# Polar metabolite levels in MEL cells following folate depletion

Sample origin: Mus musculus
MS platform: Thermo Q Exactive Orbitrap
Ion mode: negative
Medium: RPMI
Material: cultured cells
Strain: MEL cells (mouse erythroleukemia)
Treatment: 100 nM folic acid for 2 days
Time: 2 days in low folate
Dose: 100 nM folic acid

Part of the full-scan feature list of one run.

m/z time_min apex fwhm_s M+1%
390.038 10.70 4.6e5 9 -
408.048 10.70 3.8e5 12 -
219.063 10.70 2.6e5 16 -
201.052 10.70 2.2e5 14 -
250.973 10.70 2.1e5 14 35
502.952 10.70 1.7e5 12 24
421.040 10.70 1.5e5 16 -
203.046 10.70 1.3e5 16 -
426.058 10.70 1.2e5 9 -
440.073 10.70 1.2e5 25 -
482.083 10.70 1.0e5 16 -
405.046 10.70 9.3e4 21 -
214.833 10.70 9.0e4 25 -
190.973 10.70 8.6e4 12 -
266.089 10.70 8.3e4 16 -
336.063 10.70 8.2e4 12 -
212.835 10.70 7.8e4 32 -
167.998 10.70 7.3e4 12 -
137.036 10.70 6.9e4 25 -
406.045 10.70 6.9e4 14 -
445.019 10.70 6.8e4 12 -
294.985 10.70 6.5e4 14 -
211.035 10.70 6.4e4 18 -
200.021 10.70 5.8e4 21 -
310.980 10.70 4.6e4 9 -
131.072 10.70 4.3e4 14 -
393.038 10.70 4.3e4 14 -
116.935 10.70 4.1e4 18 -
239.141 10.70 4.0e4 14 -
307.008 10.74 5.3e5 12 -
427.055 10.74 5.3e5 12 -
103.004 10.74 4.1e5 14 -
326.990 10.74 3.9e5 12 -
406.033 10.74 2.6e5 12 -
424.043 10.74 2.1e5 14 -
311.170 10.74 2.0e5 59 -
401.017 10.74 1.8e5 14 -
451.051 10.74 1.7e5 12 -
280.037 10.74 1.7e5 12 -
330.954 10.74 1.6e5 9 -
435.056 10.74 1.4e5 12 -
322.046 10.74 1.3e5 9 -
313.005 10.74 1.2e5 37 -
115.077 10.74 8.9e4 32 -
476.960 10.74 8.3e4 12 -
339.201 10.74 8.2e4 122 -
210.018 10.74 7.2e4 9 -
434.866 10.74 6.2e4 9 -
118.999 10.74 6.2e4 9 -
137.941 10.74 5.5e4 9 -
194.997 10.74 5.3e4 12 -
166.015 10.74 5.2e4 23 -
226.182 10.74 5.0e4 12 -
223.799 10.74 3.8e4 12 -
505.077 10.74 3.0e4 7 -
510.861 10.76 5.7e4 7 -
314.906 10.78 4.6e5 12 -
273.003 10.78 4.1e5 14 -
361.019 10.78 3.6e5 16 -
254.914 10.78 3.6e5 14 -
412.884 10.78 3.3e5 12 -
334.881 10.78 2.5e5 12 -
512.824 10.78 2.0e5 9 -
314.994 10.78 2.0e5 12 -
384.083 10.78 1.8e5 16 -
198.919 10.78 1.6e5 12 -
404.056 10.78 1.5e5 18 -
180.953 10.78 1.4e5 18 -
246.074 10.78 1.1e5 14 -
196.951 10.78 1.1e5 9 -
270.987 10.78 1.1e5 9 -
265.149 10.78 1.0e5 41 -
467.046 10.78 7.4e4 9 -
296.983 10.78 6.8e4 12 -
158.945 10.78 5.3e4 14 -
487.203 10.78 4.6e4 9 -
502.222 10.78 3.1e4 5 -
118.952 10.81 4.6e5 18 -
423.024 10.81 2.6e5 14 -
254.698 10.81 2.4e5 16 -
136.963 10.81 2.2e5 16 -
379.030 10.81 1.2e5 14 -
378.983 10.81 1.0e5 12 -
236.903 10.81 8.5e4 12 -
422.028 10.81 8.5e4 9 -
261.039 10.81 8.2e4 12 -
519.053 10.81 8.2e4 17 -
245.007 10.81 7.3e4 9 -
221.061 10.85 5.7e5 14 -
348.027 10.85 4.2e5 11 -
230.992 10.85 3.6e5 11 -
332.032 10.85 3.2e5 14 -
238.978 10.85 3.1e5 11 -
266.968 10.85 3.1e5 12 -
377.014 10.85 2.5e5 9 -
350.042 10.85 2.2e5 9 -
252.974 10.85 1.9e5 9 -
386.018 10.85 1.8e5 14 -
303.013 10.85 1.7e5 14 -
338.990 10.85 1.4e5 7 -
272.948 10.85 1.1e5 11 -
135.946 10.85 9.6e4 34 -
503.058 10.85 8.2e4 6 -
96.938 10.85 7.1e4 12 -
355.043 10.85 6.7e4 12 -
96.944 10.85 6.1e4 16 -
316.037 10.89 5.3e5 14 -
403.557 10.89 2.6e5 14 -
154.997 10.89 2.2e5 11 -
72.993 10.89 2.0e5 9 -
371.540 10.89 1.9e5 11 -
723.917 10.89 1.8e5 16 -
382.552 10.89 1.8e5 14 -
232.894 10.89 1.3e5 16 -
159.011 10.89 1.2e5 9 -
96.974 10.89 1.1e5 9 -
308.993 10.93 5.5e5 11 -
132.974 10.93 4.0e5 9 -
133.007 10.93 3.8e5 14 -
133.023 10.93 3.2e5 14 -
316.956 10.93 3.0e5 14 -
188.972 10.93 2.7e5 9 -
133.055 10.93 2.4e5 11 -
133.005 10.93 1.9e5 9 -
401.031 10.93 1.9e5 9 -
386.971 10.93 1.7e5 9 -
136.950 10.93 1.6e5 16 -
661.984 10.93 1.3e5 9 -
739.894 10.93 1.3e5 11 -
119.017 10.93 1.2e5 9 -
261.027 10.93 1.2e5 23 -
426.094 10.93 1.1e5 9 -
192.920 10.93 8.7e4 9 -
505.679 10.93 8.2e4 15 -
506.374 10.93 7.1e4 11 -
268.939 10.93 6.3e4 9 -
235.171 10.93 6.1e4 11 -
641.917 10.97 6.0e5 16 -
603.968 10.97 5.8e5 16 -
506.021 10.97 5.4e5 11 -
565.963 10.97 4.0e5 11 -
387.012 10.97 3.4e5 18 -
312.465 10.97 3.2e5 14 28
235.014 10.97 2.7e5 14 -
133.065 10.97 2.5e5 18 -
442.088 10.97 2.3e5 32 -
199.002 10.97 2.0e5 14 -
311.470 10.97 2.0e5 14 -
506.040 10.97 1.9e5 13 -
576.951 10.97 1.8e5 7 -
766.024 10.97 1.6e5 9 -
252.993 10.97 1.6e5 11 -
505.939 10.97 1.5e5 14 -
584.939 10.97 1.5e5 11 -
320.068 10.97 1.1e5 9 -
74.994 10.97 1.0e5 14 -
476.991 10.97 1.0e5 14 -
320.454 10.97 9.8e4 14 -
143.072 10.97 8.2e4 74 -
574.455 10.97 7.7e4 9 -
505.609 10.97 6.8e4 8 -
506.292 10.97 6.7e4 13 -
236.989 11.00 5.9e5 16 -
535.948 11.00 5.1e5 14 24
321.065 11.00 4.9e5 11 -
525.465 11.00 4.9e5 9 32
532.450 11.00 4.6e5 11 -
573.952 11.00 3.3e5 11 -
528.460 11.00 3.1e5 9 -
158.926 11.00 3.1e5 16 -
161.046 11.00 2.7e5 18 -
271.967 11.00 2.6e5 11 -
392.905 11.00 2.5e5 11 -
549.940 11.00 2.4e5 16 -
770.478 11.00 2.2e5 9 -
463.971 11.00 2.1e5 11 -
264.976 11.00 2.0e5 11 -
445.055 11.00 1.9e5 14 -
789.452 11.00 1.9e5 9 -
587.983 11.00 1.9e5 11 -
277.034 11.00 1.8e5 16 -
235.992 11.00 1.8e5 16 -
708.027 11.00 1.7e5 9 -
126.500 11.00 1.4e5 14 -
565.920 11.00 1.4e5 14 -
314.967 11.00 1.2e5 9 -
781.464 11.00 9.4e4 11 118
435.057 11.00 8.5e4 11 -
933.023 11.00 8.5e4 9 -
293.487 11.00 8.4e4 9 -
513.975 11.00 8.3e4 14 -
576.924 11.00 7.3e4 11 -
505.603 11.00 7.0e4 8 -
94.965 11.00 6.6e4 9 -
127.999 11.00 6.5e4 37 -
228.029 11.04 4.5e5 16 -
545.970 11.04 3.9e5 14 -
351.058 11.04 1.2e5 14 -
307.081 11.04 1.2e5 72 -
465.067 11.04 1.2e5 9 -
778.467 11.04 1.1e5 9 -
484.980 11.04 1.0e5 9 -
408.882 11.04 9.8e4 16 -
796.035 11.04 8.7e4 9 -
273.461 11.04 8.5e4 9 -
290.969 11.04 8.3e4 21 -
168.082 11.04 6.8e4 25 -
505.929 11.04 6.3e4 8 -
506.062 11.04 6.3e4 7 -
505.695 11.04 3.3e4 9 -
383.028 11.08 5.2e5 14 -
203.068 11.08 4.0e5 16 -
792.052 11.08 3.0e5 11 -
505.958 11.08 2.1e5 18 -
417.023 11.08 1.7e5 14 -
279.454 11.08 1.2e5 9 -
322.998 11.08 1.1e5 11 -
395.065 11.08 9.6e4 16 -
497.056 11.08 8.5e4 16 -
401.059 11.08 8.2e4 9 -
96.985 11.08 7.4e4 107 -
535.038 11.12 4.2e5 14 -
307.032 11.12 2.6e5 21 -
184.002 11.12 1.8e5 14 -
115.077 11.12 9.2e4 313 -
375.039 11.12 9.0e4 11 -
265.149 11.12 8.9e4 74 -
547.005 11.12 8.9e4 9 52
501.219 11.12 6.9e4 16 -
814.024 11.12 6.5e4 9 -
152.036 11.12 4.8e4 9 -
217.036 11.16 2.9e5 14 -
387.035 11.16 2.1e5 16 -
554.495 11.16 1.2e5 9 -
421.105 11.16 9.9e4 11 -
519.192 11.16 8.8e4 13 -
424.078 11.16 7.1e4 12 -
297.154 11.16 5.6e4 175 -
118.999 11.16 5.1e4 16 -
135.045 11.16 4.8e4 16 -
182.965 11.16 3.7e4 14 -
546.504 11.20 2.6e5 14 -
390.956 11.20 1.5e5 16 -
439.098 11.20 1.5e5 14 -
330.961 11.20 1.3e5 12 -
323.030 11.20 1.2e5 16 -
304.983 11.20 1.1e5 16 -
348.027 11.20 1.0e5 16 -
602.997 11.20 9.5e4 12 -
158.083 11.20 9.1e4 274 -
157.012 11.20 9.0e4 18 -
317.100 11.20 8.2e4 18 -
135.082 11.20 8.0e4 14 -
145.051 11.20 6.1e4 72 -
385.019 11.20 5.9e4 12 -
269.249 11.20 5.4e4 9 -
424.979 11.20 4.6e4 12 -
116.935 11.20 4.0e4 9 -
505.177 11.20 3.0e4 12 -
415.038 11.23 5.1e5 12 12
419.025 11.23 5.1e5 12 14
390.038 11.23 4.2e5 21 -
425.040 11.23 3.4e5 18 -
587.033 11.23 3.3e5 14 26
272.001 11.23 3.2e5 16 -
152.987 11.23 1.4e5 16 -
328.939 11.23 1.4e5 14 -
406.033 11.23 1.3e5 16 -
346.949 11.23 1.2e5 16 -
309.993 11.23 1.1e5 28 -
456.994 11.23 1.1e5 12 -
382.040 11.23 9.7e4 18 -
172.002 11.23 9.1e4 23 -
244.962 11.23 9.0e4 14 -
381.033 11.23 6.9e4 21 -
424.043 11.23 6.6e4 12 -
144.067 11.23 6.5e4 95 -
424.056 11.23 6.0e4 14 -
764.057 11.23 5.0e4 9 -
271.105 11.23 4.6e4 9 -
396.996 11.23 4.4e4 12 -
517.001 11.23 4.0e4 7 -
309.507 11.27 5.5e5 14 -
407.029 11.27 5.4e5 18 12
135.025 11.27 1.9e5 18 -
228.997 11.27 1.9e5 16 -
323.078 11.27 1.6e5 18 -
426.094 11.27 1.4e5 9 -
310.009 11.27 9.8e4 14 -
685.012 11.27 9.2e4 12 -
122.025 11.27 9.0e4 210 -
281.249 11.27 6.9e4 170 -
473.172 11.27 4.9e4 12 -
145.062 11.27 4.6e4 9 -
211.034 11.27 4.4e4 9 -
129.039 11.27 3.3e4 9 -
239.004 11.31 9.3e4 30 -
332.064 11.31 9.2e4 16 -
620.024 11.31 7.6e4 12 -
134.978 11.31 7.2e4 16 -
130.015 11.31 4.0e4 9 -
226.182 11.31 3.0e4 9 -
319.045 11.35 6.0e5 18 7
310.990 11.35 4.2e5 21 -
303.084 11.35 3.7e5 12 21
365.038 11.35 3.1e5 32 -
392.038 11.35 2.1e5 21 -
318.061 11.35 1.5e5 14 -
362.052 11.35 1.4e5 14 -
135.037 11.35 9.7e4 28 -
380.017 11.35 8.3e4 14 -
160.950 11.35 7.3e4 58 -
166.023 11.35 7.2e4 86 -
112.012 11.35 6.6e4 30 -
173.958 11.35 5.7e4 58 -
104.036 11.35 5.1e4 9 -
94.978 11.35 5.1e4 39 -
87.045 11.35 4.9e4 70 -
102.020 11.35 4.6e4 16 -
469.012 11.35 4.3e4 12 -
416.955 11.35 4.1e4 12 -
147.067 11.35 3.9e4 39 -
309.174 11.35 3.4e4 9 -
467.046 11.39 3.9e5 14 -
199.002 11.39 3.0e5 14 -
125.900 11.39 2.2e5 16 -
388.967 11.39 1.6e5 35 -
302.011 11.39 9.9e4 14 -
451.051 11.39 9.6e4 12 -
378.983 11.39 8.4e4 14 -
259.012 11.39 8.3e4 12 -
395.025 11.39 8.1e4 16 -
281.005 11.39 7.7e4 12 -
475.032 11.39 6.3e4 14 -
135.072 11.39 6.3e4 23 -
212.037 11.39 5.9e4 12 -
367.067 11.39 5.8e4 14 -
125.036 11.39 5.3e4 49 -
387.971 11.39 5.2e4 14 -
155.072 11.39 4.1e4 16 -
173.046 11.39 3.7e4 19 -
519.053 11.41 2.8e5 9 -
132.031 11.43 4.2e5 16 -
357.001 11.43 4.0e5 14 -
377.014 11.43 3.0e5 19 -
445.017 11.43 2.9e5 12 -
381.083 11.43 2.8e5 16 -
347.003 11.43 2.0e5 12 -
116.960 11.43 2.0e5 296 -
160.963 11.43 1.9e5 16 -
400.995 11.43 1.7e5 12 -
435.056 11.43 1.6e5 16 -
428.086 11.43 1.0e5 14 -
447.064 11.43 9.3e4 14 -
236.949 11.43 7.9e4 14 -
120.973 11.43 6.5e4 63 -
633.134 11.43 6.4e4 9 -
359.004 11.43 6.4e4 16 -
135.083 11.43 5.5e4 12 -
401.060 11.43 4.2e4 16 -
154.088 11.43 3.6e4 9 -
186.047 11.46 4.3e5 14 16
331.009 11.46 3.3e5 14 -
254.992 11.46 2.2e5 14 -
589.111 11.46 1.9e5 14 -
535.086 11.46 1.8e5 16 35
370.980 11.46 1.7e5 12 -
232.953 11.46 1.4e5 14 -
340.969 11.46 1.4e5 9 -
241.059 11.46 1.1e5 14 -
471.079 11.46 1.0e5 14 -
395.084 11.46 9.0e4 14 -
360.106 11.46 8.4e4 14 -
304.062 11.46 8.1e4 9 -
337.001 11.46 7.6e4 16 -
364.057 11.46 6.4e4 12 -
581.124 11.46 6.1e4 9 -
220.984 11.46 6.0e4 12 -
138.981 11.46 5.6e4 9 -
282.963 11.46 5.1e4 12 -
90.028 11.46 5.0e4 49 -
127.052 11.46 4.7e4 44 -
120.026 11.46 4.6e4 9 -
159.067 11.46 4.5e4 49 -
99.020 11.46 4.1e4 16 -
287.964 11.46 4.1e4 9 -
240.944 11.46 3.8e4 12 -
175.062 11.46 3.4e4 30 -
361.019 11.50 5.4e5 14 11
332.022 11.50 5.1e5 14 -
402.013 11.50 4.9e5 16 13
349.056 11.50 4.8e5 23 12
117.020 11.50 3.5e5 21 -
125.901 11.50 1.8e5 35 -
262.964 11.50 1.5e5 23 -
226.943 11.50 1.4e5 14 -
288.960 11.50 1.4e5 16 -
206.968 11.50 1.3e5 16 -
549.133 11.50 9.9e4 12 -
116.983 11.50 9.9e4 70 -
